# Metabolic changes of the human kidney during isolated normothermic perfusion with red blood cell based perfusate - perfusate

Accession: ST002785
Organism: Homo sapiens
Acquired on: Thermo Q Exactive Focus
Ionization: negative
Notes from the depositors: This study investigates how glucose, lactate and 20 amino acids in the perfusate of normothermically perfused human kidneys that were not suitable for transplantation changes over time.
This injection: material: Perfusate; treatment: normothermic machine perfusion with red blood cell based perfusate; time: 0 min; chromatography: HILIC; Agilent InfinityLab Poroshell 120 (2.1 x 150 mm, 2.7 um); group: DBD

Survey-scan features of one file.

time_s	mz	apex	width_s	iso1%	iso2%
951	80.975	1.2e5	175	-	-
952	78.958	1.7e5	9	-	-
954	174.893	1.6e5	7	-	-
954	196.904	3.4e4	2	-	-
955	88.988	1.4e5	234	-	-
955	196.903	4.5e4	6	-	-
956	159.077	3.0e4	7	-	-
957	173.104	6.5e4	27	-	-
958	125.900	3.4e4	6	-	-
959	76.970	6.5e4	16	-	-
960	183.130	1.6e5	23	-	-
960	272.882	3.1e4	4	-	-
960	140.120	6.2e4	21	-	-
960	159.077	2.8e4	9	-	-
961	78.958	1.8e5	8	-	-
961	175.005	4.1e4	22	-	-
961	125.900	3.3e4	5	-	-
961	131.082	6.5e4	45	-	-
962	272.888	1.3e5	285	-	-
963	119.070	4.9e4	2	-	-
966	175.021	1.0e5	2	-	-
967	78.958	1.7e5	8	-	-
967	175.018	1.6e5	11	-	-
971	76.970	6.5e4	16	-	-
973	125.900	3.0e4	13	-	-
974	78.958	1.7e5	12	-	-
974	84.009	4.0e4	6	-	-
975	119.000	5.2e4	2	-	-
977	175.018	1.6e5	12	-	-
977	119.069	5.6e4	15	-	-
978	174.893	1.3e5	4	-	-
980	78.958	1.5e5	7	-	-
980	125.900	3.3e4	7	-	-
982	175.005	3.0e4	11	-	-
983	115.007	2.1e5	54	4	-
983	76.970	5.0e4	2	-	-
984	159.077	2.9e4	13	-	-
985	175.020	1.2e5	2	-	-
985	119.071	3.9e4	2	-	-
985	78.959	1.0e5	3	-	-
986	78.958	1.5e5	10	-	-
987	174.894	1.6e5	5	-	-
987	118.999	5.2e4	12	-	-
987	101.024	1.3e5	419	-	-
988	146.101	4.3e4	42	-	-
988	174.907	3.4e4	4	-	-
988	221.066	3.9e4	5	-	-
989	374.865	3.5e4	49	-	-
989	174.893	1.3e5	2	-	-
989	175.017	1.2e5	1	-	-
990	76.970	6.3e4	4	-	-
990	131.071	5.2e4	122	-	-
992	175.019	1.4e5	6	-	-
992	119.069	5.3e4	4	-	-
993	174.894	1.4e5	3	-	-
993	119.000	5.0e4	3	-	-
993	125.900	3.0e4	13	-	-
994	78.958	1.6e5	6	-	-
995	78.958	1.5e5	3	-	-
997	140.986	8.1e4	123	-	-
998	78.958	1.5e5	7	-	-
998	175.006	3.2e4	18	-	-
999	174.895	1.5e5	6	-	-
999	119.000	5.4e4	5	-	-
999	175.020	1.3e5	2	-	-
999	119.071	4.5e4	3	-	-
1000	174.893	1.3e5	3	-	-
1000	159.077	2.9e4	13	-	-
1001	76.970	5.7e4	2	-	-
1001	175.018	1.5e5	4	-	-
1001	119.069	5.6e4	4	-	-
1001	131.071	4.3e4	7	-	-
1001	125.900	3.6e4	5	-	-
1003	74.033	4.3e4	406	-	-
1004	78.958	1.8e5	5	-	-
1004	119.000	5.4e4	3	-	-
1005	76.970	7.0e4	12	-	-
1006	175.020	1.5e5	4	-	-
1006	119.070	4.9e4	4	-	-
1006	202.035	4.2e4	200	-	-
1006	193.023	3.8e4	222	-	-
1006	228.008	3.1e4	12	-	-
1007	174.893	1.3e5	3	-	-
1007	175.016	1.3e5	5	-	-
1007	125.900	3.0e4	4	-	-
1007	78.958	1.5e5	4	-	-
1008	171.102	1.3e5	645	-	-
1009	119.000	5.2e4	4	-	-
1011	136.991	6.1e4	17	-	-
1012	174.895	1.5e5	7	-	-
1012	78.959	1.0e5	4	-	-
1012	90.028	5.7e4	216	-	-
1012	119.000	5.3e4	3	-	-
1014	78.958	1.4e5	12	-	-
1015	175.019	1.5e5	3	-	-
1015	119.070	5.5e4	6	-	-
1015	159.077	2.9e4	12	-	-
1015	228.009	2.8e4	17	-	-
1016	115.003	3.0e4	67	-	-
1016	76.970	6.2e4	5	-	-
